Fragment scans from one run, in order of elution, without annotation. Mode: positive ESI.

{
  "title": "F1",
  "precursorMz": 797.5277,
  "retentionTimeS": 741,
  "mz": [120.9650, 184.0747, 195.0022, 339.2879, 340.2922, 341.2951, 459.2455, 794.5069, 795.5107, 797.5271],
  "rel": [11, 33, 54, 100, 58, 15, 25, 10, 52, 67]
}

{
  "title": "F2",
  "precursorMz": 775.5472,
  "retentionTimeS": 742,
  "mz": [146.9815, 184.0729, 313.2714, 339.2887, 340.2931, 459.2412, 601.5174, 771.5220, 772.5206, 773.5262],
  "rel": [17, 66, 8, 100, 33, 7, 9, 16, 16, 7]
}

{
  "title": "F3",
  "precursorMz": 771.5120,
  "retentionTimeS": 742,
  "mz": [184.0737, 195.0021, 313.2733, 314.2773, 339.2888, 340.2914, 433.2314, 459.2456, 769.4951, 771.5143],
  "rel": [30, 28, 36, 28, 100, 33, 36, 27, 32, 92]
}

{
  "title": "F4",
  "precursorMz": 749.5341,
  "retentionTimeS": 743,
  "mz": [184.0726, 185.0782, 313.2738, 314.2759, 339.2891, 340.2919, 341.2954, 563.5008, 577.5180, 747.6021],
  "rel": [82, 6, 72, 17, 100, 30, 14, 8, 7, 11]
}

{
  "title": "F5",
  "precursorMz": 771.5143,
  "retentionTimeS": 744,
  "mz": [146.9778, 184.0732, 313.2733, 314.2790, 339.2899, 340.2938, 433.2350, 459.2462, 769.5023, 771.5137],
  "rel": [11, 44, 41, 16, 81, 41, 36, 18, 15, 100]
}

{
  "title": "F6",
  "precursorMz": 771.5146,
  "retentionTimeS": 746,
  "mz": [184.0732, 195.0043, 313.2735, 314.2773, 339.2888, 340.2921, 433.2334, 459.2492, 769.4987, 771.5139],
  "rel": [43, 15, 36, 13, 100, 31, 36, 29, 20, 63]
}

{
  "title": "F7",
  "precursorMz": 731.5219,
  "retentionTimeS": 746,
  "mz": [124.9985, 184.0732, 185.0740, 311.2598, 313.2727, 339.2867, 538.4837, 727.5091, 728.5211, 729.5233],
  "rel": [7, 100, 18, 4, 8, 18, 4, 14, 38, 22]
}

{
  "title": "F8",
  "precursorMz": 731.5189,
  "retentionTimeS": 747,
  "mz": [155.0134, 184.0725, 185.0751, 313.2696, 314.2795, 539.5068, 727.5053, 728.5199, 729.5257, 731.5084],
  "rel": [7, 100, 18, 7, 6, 6, 7, 50, 22, 8]
}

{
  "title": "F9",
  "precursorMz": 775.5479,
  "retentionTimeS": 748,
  "mz": [146.9816, 184.0732, 265.2537, 339.2891, 340.2912, 341.3014, 433.2373, 459.2466, 771.5115, 772.5198],
  "rel": [7, 78, 5, 100, 31, 9, 11, 6, 6, 8]
}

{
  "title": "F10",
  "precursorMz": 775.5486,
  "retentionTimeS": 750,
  "mz": [146.9822, 184.0730, 265.2514, 339.2890, 340.2922, 341.2974, 434.2434, 771.5131, 772.5237, 773.5333],
  "rel": [7, 49, 7, 100, 25, 5, 5, 9, 8, 6]
}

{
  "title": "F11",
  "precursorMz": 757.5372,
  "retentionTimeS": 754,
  "mz": [125.0002, 184.0731, 185.0773, 195.0017, 339.2902, 340.2907, 726.4994, 739.5256, 754.5379, 755.5384],
  "rel": [4, 100, 7, 8, 23, 5, 5, 5, 18, 21]
}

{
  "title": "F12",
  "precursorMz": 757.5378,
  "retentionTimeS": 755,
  "mz": [184.0738, 185.0791, 194.9992, 339.2878, 340.2926, 726.4992, 739.5166, 740.5189, 754.5321, 755.5408],
  "rel": [100, 9, 5, 38, 12, 6, 5, 5, 24, 13]
}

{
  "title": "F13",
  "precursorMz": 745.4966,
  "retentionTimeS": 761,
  "mz": [184.0725, 195.0020, 313.2720, 361.2719, 388.2557, 551.5009, 552.5050, 553.5060, 577.5240, 745.4972],
  "rel": [38, 59, 9, 12, 13, 17, 40, 17, 16, 100]
}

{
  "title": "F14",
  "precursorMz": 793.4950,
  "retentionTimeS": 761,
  "mz": [184.0736, 198.9744, 216.9837, 337.2705, 339.2886, 340.2906, 341.3018, 601.5182, 739.5249, 793.4962],
  "rel": [37, 50, 10, 12, 100, 30, 19, 9, 13, 79]
}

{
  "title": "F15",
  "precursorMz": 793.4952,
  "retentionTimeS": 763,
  "mz": [184.0732, 198.9739, 216.9855, 337.2712, 339.2885, 340.2893, 515.2695, 603.5293, 739.5358, 793.4937],
  "rel": [44, 74, 12, 17, 72, 16, 10, 9, 13, 100]
}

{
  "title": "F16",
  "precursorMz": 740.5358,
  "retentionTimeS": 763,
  "mz": [123.1170, 137.1310, 184.0714, 239.2352, 313.2727, 549.4783, 551.5020, 552.5037, 553.5100, 599.5049],
  "rel": [3, 3, 13, 7, 8, 3, 100, 40, 10, 9]
}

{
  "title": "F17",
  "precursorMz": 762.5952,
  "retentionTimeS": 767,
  "mz": [95.0852, 184.0722, 239.2384, 265.2542, 313.2731, 339.2873, 577.5186, 578.5206, 623.5027, 624.5090],
  "rel": [3, 10, 4, 5, 4, 6, 100, 10, 13, 5]
}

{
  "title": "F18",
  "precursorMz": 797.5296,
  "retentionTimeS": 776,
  "mz": [184.0719, 195.0019, 198.9734, 339.2867, 604.5314, 605.5380, 793.4966, 794.4977, 795.5037, 797.5291],
  "rel": [29, 92, 25, 21, 55, 38, 35, 42, 19, 100]
}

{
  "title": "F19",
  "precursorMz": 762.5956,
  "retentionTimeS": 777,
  "mz": [121.0982, 184.0726, 239.2339, 265.2550, 313.2713, 339.2928, 577.5179, 578.5206, 623.4999, 624.5069],
  "rel": [3, 12, 3, 3, 3, 5, 100, 11, 5, 2]
}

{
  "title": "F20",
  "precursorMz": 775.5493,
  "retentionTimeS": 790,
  "mz": [184.0740, 195.0044, 339.2876, 603.5359, 604.5415, 752.5262, 771.5198, 772.5174, 772.6158, 773.5221],
  "rel": [100, 34, 8, 15, 12, 7, 16, 22, 11, 13]
}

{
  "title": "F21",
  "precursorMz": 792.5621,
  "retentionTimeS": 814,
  "mz": [184.0741, 339.2876, 340.2890, 341.3061, 603.5331, 604.5320, 651.5359, 788.5226, 789.5162, 790.5263],
  "rel": [34, 100, 26, 37, 71, 38, 14, 18, 21, 14]
}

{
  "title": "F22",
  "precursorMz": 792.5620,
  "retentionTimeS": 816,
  "mz": [120.9657, 184.0735, 339.2889, 340.2933, 341.3019, 603.5292, 604.5366, 605.5439, 741.5376, 789.5175],
  "rel": [13, 32, 100, 19, 34, 88, 17, 12, 12, 27]
}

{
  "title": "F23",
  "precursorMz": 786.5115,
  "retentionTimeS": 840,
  "mz": [164.0088, 184.0730, 185.0761, 195.0054, 647.5034, 782.5598, 783.5575, 784.4980, 784.5837, 786.5201],
  "rel": [13, 100, 11, 13, 12, 9, 7, 12, 8, 14]
}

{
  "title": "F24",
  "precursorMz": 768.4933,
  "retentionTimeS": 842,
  "mz": [124.9372, 167.9794, 184.0734, 577.5141, 625.5152, 626.5172, 627.5287, 765.5126, 766.5346, 768.4884],
  "rel": [8, 19, 100, 9, 37, 18, 7, 8, 23, 100]
}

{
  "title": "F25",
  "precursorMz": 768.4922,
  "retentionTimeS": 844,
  "mz": [167.9795, 184.0732, 185.0761, 185.9921, 625.5194, 626.5241, 725.4456, 765.5284, 766.5357, 768.4905],
  "rel": [15, 100, 9, 6, 23, 9, 6, 11, 14, 70]
}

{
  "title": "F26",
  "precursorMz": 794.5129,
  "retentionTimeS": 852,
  "mz": [146.9825, 167.9803, 184.0736, 542.4899, 666.4897, 725.5544, 778.5333, 782.5733, 792.5880, 794.5076],
  "rel": [11, 9, 100, 25, 8, 20, 11, 8, 9, 31]
}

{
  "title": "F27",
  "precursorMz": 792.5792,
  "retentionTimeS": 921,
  "mz": [146.9816, 184.0727, 185.0750, 621.4816, 725.5472, 778.5423, 782.5678, 783.5630, 790.5643, 792.5842],
  "rel": [10, 100, 8, 8, 10, 7, 13, 9, 7, 13]
}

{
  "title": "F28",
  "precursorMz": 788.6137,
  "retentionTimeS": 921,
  "mz": [146.9820, 184.0733, 185.0759, 186.0755, 605.5477, 784.5745, 785.5739, 786.5034, 786.5707, 788.6185],
  "rel": [8, 100, 27, 7, 4, 29, 24, 4, 9, 14]
}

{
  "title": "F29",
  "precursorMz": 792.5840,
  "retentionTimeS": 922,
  "mz": [146.9811, 184.0737, 621.4822, 622.4910, 725.5618, 726.5574, 782.5703, 783.5760, 790.5811, 792.5797],
  "rel": [12, 100, 11, 8, 12, 9, 17, 11, 15, 17]
}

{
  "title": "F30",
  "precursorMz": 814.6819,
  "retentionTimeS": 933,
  "mz": [125.0000, 184.0726, 185.0772, 804.5408, 805.5462, 810.5956, 811.6074, 811.6679, 812.6796, 814.6873],
  "rel": [6, 100, 6, 3, 4, 4, 5, 6, 4, 17]
}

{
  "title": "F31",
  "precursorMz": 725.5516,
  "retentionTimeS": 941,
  "mz": [146.9814, 184.0738, 361.2709, 362.2746, 364.2599, 484.2831, 542.4924, 543.4922, 666.4801, 725.5549],
  "rel": [33, 29, 58, 17, 46, 16, 52, 24, 15, 100]
}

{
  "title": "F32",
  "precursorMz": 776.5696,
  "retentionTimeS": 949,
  "mz": [146.9809, 184.0735, 185.0765, 390.2728, 463.2064, 636.5271, 725.5521, 772.5191, 774.6306, 776.5721],
  "rel": [15, 100, 6, 5, 4, 4, 5, 5, 5, 12]
}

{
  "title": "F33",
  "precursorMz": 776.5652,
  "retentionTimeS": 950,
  "mz": [146.9820, 184.0732, 185.0736, 361.2691, 636.5488, 728.5211, 773.5311, 774.5253, 774.6437, 776.5701],
  "rel": [21, 100, 10, 7, 5, 8, 7, 6, 9, 17]
}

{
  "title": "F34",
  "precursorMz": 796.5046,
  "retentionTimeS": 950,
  "mz": [146.9812, 184.0734, 185.0774, 605.5515, 606.5585, 729.5125, 782.5667, 783.5742, 793.6005, 794.5535],
  "rel": [19, 100, 13, 23, 14, 10, 21, 14, 9, 10]
}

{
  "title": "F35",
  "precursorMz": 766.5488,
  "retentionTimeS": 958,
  "mz": [146.9812, 184.0736, 625.5148, 627.5351, 706.5327, 728.5214, 729.5220, 732.5485, 754.5294, 764.5322],
  "rel": [24, 100, 6, 8, 16, 17, 11, 8, 9, 7]
}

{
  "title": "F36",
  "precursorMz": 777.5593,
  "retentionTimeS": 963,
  "mz": [124.9994, 146.9809, 184.0725, 185.0774, 387.2865, 549.4854, 728.5167, 732.5449, 754.5261, 755.5326],
  "rel": [6, 15, 100, 4, 5, 7, 4, 6, 13, 5]
}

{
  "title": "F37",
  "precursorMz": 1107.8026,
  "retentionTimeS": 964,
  "mz": [184.0734, 695.4614, 725.5517, 728.5164, 729.5274, 730.5335, 732.5507, 733.5552, 754.5344, 755.5378],
  "rel": [62, 17, 13, 44, 17, 12, 57, 25, 100, 46]
}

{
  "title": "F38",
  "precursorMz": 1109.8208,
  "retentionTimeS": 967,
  "mz": [184.0739, 695.4595, 728.5208, 729.5338, 732.5554, 733.5560, 734.5564, 754.5354, 755.5410, 756.5456],
  "rel": [86, 24, 24, 22, 69, 30, 15, 100, 43, 17]
}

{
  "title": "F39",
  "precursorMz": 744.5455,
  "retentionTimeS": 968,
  "mz": [146.9811, 184.0725, 549.4871, 571.4603, 601.5140, 728.5183, 729.5185, 732.5520, 733.5499, 734.5529],
  "rel": [25, 100, 6, 6, 8, 10, 8, 34, 21, 6]
}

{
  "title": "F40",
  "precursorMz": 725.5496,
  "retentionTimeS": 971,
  "mz": [146.9815, 184.0735, 361.2760, 523.4725, 542.4883, 545.4501, 585.5226, 586.5267, 669.4453, 725.5497],
  "rel": [78, 100, 34, 29, 40, 35, 47, 25, 29, 60]
}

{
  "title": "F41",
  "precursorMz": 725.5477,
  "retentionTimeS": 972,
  "mz": [146.9815, 184.0736, 361.2756, 364.2617, 523.4694, 542.4888, 545.4564, 585.5201, 586.5206, 725.5560],
  "rel": [50, 100, 40, 15, 28, 19, 13, 59, 21, 39]
}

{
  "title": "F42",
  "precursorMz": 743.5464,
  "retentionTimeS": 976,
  "mz": [146.9816, 184.0738, 185.0781, 571.4739, 572.4700, 601.5210, 728.5151, 732.5536, 733.5557, 734.5607],
  "rel": [21, 100, 10, 12, 6, 6, 14, 23, 14, 6]
}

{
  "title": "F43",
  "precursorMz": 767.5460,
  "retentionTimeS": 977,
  "mz": [146.9818, 184.0730, 185.0749, 597.4846, 598.4916, 721.4720, 754.5323, 755.5368, 758.5723, 759.5724],
  "rel": [23, 100, 10, 11, 10, 9, 24, 9, 23, 12]
}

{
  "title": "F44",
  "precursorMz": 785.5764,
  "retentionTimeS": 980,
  "mz": [124.9990, 146.9807, 184.0737, 185.0755, 186.0773, 780.5512, 781.5550, 782.5662, 783.5696, 785.5865],
  "rel": [3, 4, 100, 8, 1, 1, 5, 28, 22, 2]
}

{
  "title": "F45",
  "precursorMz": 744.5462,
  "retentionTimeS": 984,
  "mz": [146.9808, 184.0730, 185.0785, 601.5200, 706.5377, 728.5173, 729.5193, 732.5435, 733.5566, 744.5504],
  "rel": [10, 100, 7, 10, 15, 12, 9, 14, 8, 11]
}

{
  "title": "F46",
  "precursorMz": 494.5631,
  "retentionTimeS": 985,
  "mz": [242.2801, 271.3118, 494.5637],
  "rel": [4, 2, 100]
}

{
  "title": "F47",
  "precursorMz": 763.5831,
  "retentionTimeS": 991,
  "mz": [124.9995, 184.0742, 185.0768, 186.0788, 754.5424, 759.5739, 760.5762, 761.5751],
  "rel": [4, 100, 14, 5, 1, 24, 16, 5]
}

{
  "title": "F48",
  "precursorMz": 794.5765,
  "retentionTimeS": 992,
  "mz": [146.9822, 184.0739, 185.0752, 605.5528, 606.5514, 653.5470, 758.5688, 780.5466, 781.5372, 792.5930],
  "rel": [15, 100, 14, 60, 22, 15, 14, 28, 14, 13]
}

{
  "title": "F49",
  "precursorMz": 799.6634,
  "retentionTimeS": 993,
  "mz": [146.9828, 184.0735, 195.0023, 575.4996, 606.5305, 606.5638, 754.5272, 780.5469, 796.5829, 799.6564],
  "rel": [21, 100, 29, 13, 11, 18, 10, 19, 14, 20]
}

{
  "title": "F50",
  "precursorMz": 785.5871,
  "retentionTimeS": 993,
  "mz": [125.0002, 146.9821, 184.0747, 185.0773, 576.5062, 780.5538, 781.5562, 782.5652, 783.5734, 785.5858],
  "rel": [3, 7, 100, 8, 1, 2, 5, 10, 9, 10]
}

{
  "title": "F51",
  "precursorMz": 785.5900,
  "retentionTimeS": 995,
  "mz": [125.0019, 146.9825, 184.0748, 185.0772, 186.0793, 780.5512, 781.5572, 782.5693, 783.5754, 785.5900],
  "rel": [4, 7, 100, 6, 2, 3, 5, 11, 9, 15]
}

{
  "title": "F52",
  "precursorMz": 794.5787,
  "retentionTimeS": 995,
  "mz": [146.9813, 184.0743, 605.5533, 606.5535, 653.5494, 758.5633, 780.5545, 781.5566, 792.5844, 794.5778],
  "rel": [22, 100, 60, 22, 12, 11, 34, 13, 17, 17]
}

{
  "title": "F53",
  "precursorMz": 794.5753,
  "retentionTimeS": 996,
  "mz": [146.9811, 184.0739, 185.0765, 605.5532, 606.5524, 653.5471, 780.5488, 781.5484, 792.5889, 794.5774],
  "rel": [22, 100, 16, 86, 36, 29, 33, 28, 32, 23]
}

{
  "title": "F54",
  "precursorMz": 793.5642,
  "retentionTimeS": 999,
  "mz": [146.9818, 184.0735, 185.0790, 597.4857, 605.5516, 606.5517, 780.5486, 781.5552, 789.5546, 790.5576],
  "rel": [17, 100, 13, 9, 49, 10, 26, 8, 9, 13]
}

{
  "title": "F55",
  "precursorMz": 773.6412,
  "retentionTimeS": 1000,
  "mz": [146.9808, 184.0733, 185.0783, 186.0817, 758.5644, 759.5707, 760.5756, 766.5686, 767.5759, 770.5761],
  "rel": [12, 100, 10, 6, 17, 19, 7, 8, 7, 6]
}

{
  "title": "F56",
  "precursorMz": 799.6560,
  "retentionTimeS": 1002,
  "mz": [146.9812, 184.0721, 195.0040, 754.5241, 780.5420, 781.5368, 788.5466, 796.5768, 797.5812, 799.6514],
  "rel": [16, 100, 12, 7, 8, 9, 11, 12, 22, 8]
}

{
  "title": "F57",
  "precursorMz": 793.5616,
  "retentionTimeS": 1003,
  "mz": [146.9808, 184.0728, 605.5417, 606.5500, 653.5479, 780.5492, 781.5497, 789.5524, 790.5604, 791.5367],
  "rel": [16, 100, 34, 12, 7, 40, 13, 9, 11, 7]
}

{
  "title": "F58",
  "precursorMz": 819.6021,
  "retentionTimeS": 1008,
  "mz": [146.9810, 184.0732, 185.0762, 549.4886, 754.5338, 758.5737, 780.5548, 806.5768, 815.7065, 819.6096],
  "rel": [17, 100, 10, 6, 8, 7, 7, 5, 5, 14]
}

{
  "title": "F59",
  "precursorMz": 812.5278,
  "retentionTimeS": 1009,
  "mz": [146.9822, 167.9825, 184.0732, 185.0766, 341.3022, 627.5306, 628.5344, 808.5795, 809.5873, 810.5906],
  "rel": [5, 4, 100, 10, 3, 15, 5, 14, 21, 10]
}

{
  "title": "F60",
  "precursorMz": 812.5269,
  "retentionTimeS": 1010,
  "mz": [124.9985, 146.9820, 184.0733, 185.0760, 627.5355, 628.5379, 808.5853, 809.5889, 810.5930, 812.5163],
  "rel": [4, 5, 100, 8, 9, 4, 11, 23, 10, 21]
}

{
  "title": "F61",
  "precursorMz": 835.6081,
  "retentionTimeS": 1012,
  "mz": [146.9845, 184.0734, 207.9965, 649.5284, 652.5220, 652.5967, 653.5508, 654.5570, 776.5964, 835.6060],
  "rel": [11, 100, 10, 7, 7, 7, 10, 9, 8, 20]
}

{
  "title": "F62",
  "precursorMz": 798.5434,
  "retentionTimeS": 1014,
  "mz": [146.9795, 184.0731, 185.0771, 623.5099, 780.5493, 784.5798, 785.5834, 795.5833, 796.5832, 798.5434],
  "rel": [21, 100, 10, 7, 9, 11, 6, 7, 30, 7]
}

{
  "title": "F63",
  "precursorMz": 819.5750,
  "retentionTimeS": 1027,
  "mz": [146.9825, 184.0719, 185.0704, 754.5281, 758.5633, 806.5663, 815.6871, 816.5686, 816.6887, 819.5758],
  "rel": [19, 100, 10, 11, 10, 12, 13, 10, 11, 22]
}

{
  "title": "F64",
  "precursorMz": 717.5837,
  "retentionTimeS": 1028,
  "mz": [125.0004, 184.0730, 310.9224, 717.5903],
  "rel": [4, 100, 4, 12]
}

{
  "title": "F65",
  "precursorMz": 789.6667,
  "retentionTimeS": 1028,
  "mz": [146.9823, 184.0728, 185.0759, 186.0788, 603.5353, 604.5388, 785.5841, 786.5944, 787.5919, 787.6690],
  "rel": [9, 100, 10, 4, 9, 4, 17, 14, 5, 4]
}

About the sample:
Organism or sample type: Homo sapiens
Instrument: maXis
Study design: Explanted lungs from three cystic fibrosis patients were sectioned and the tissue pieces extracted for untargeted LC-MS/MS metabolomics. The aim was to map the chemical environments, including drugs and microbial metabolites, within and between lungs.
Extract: ethyl acetate:methanol:water 2:2:1
Material: lung tissue
Clinical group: cystic fibrosis
Title: Cystic Fibrosis Human lung tissue
Tags: cystic fibrosis, human tissue, lung
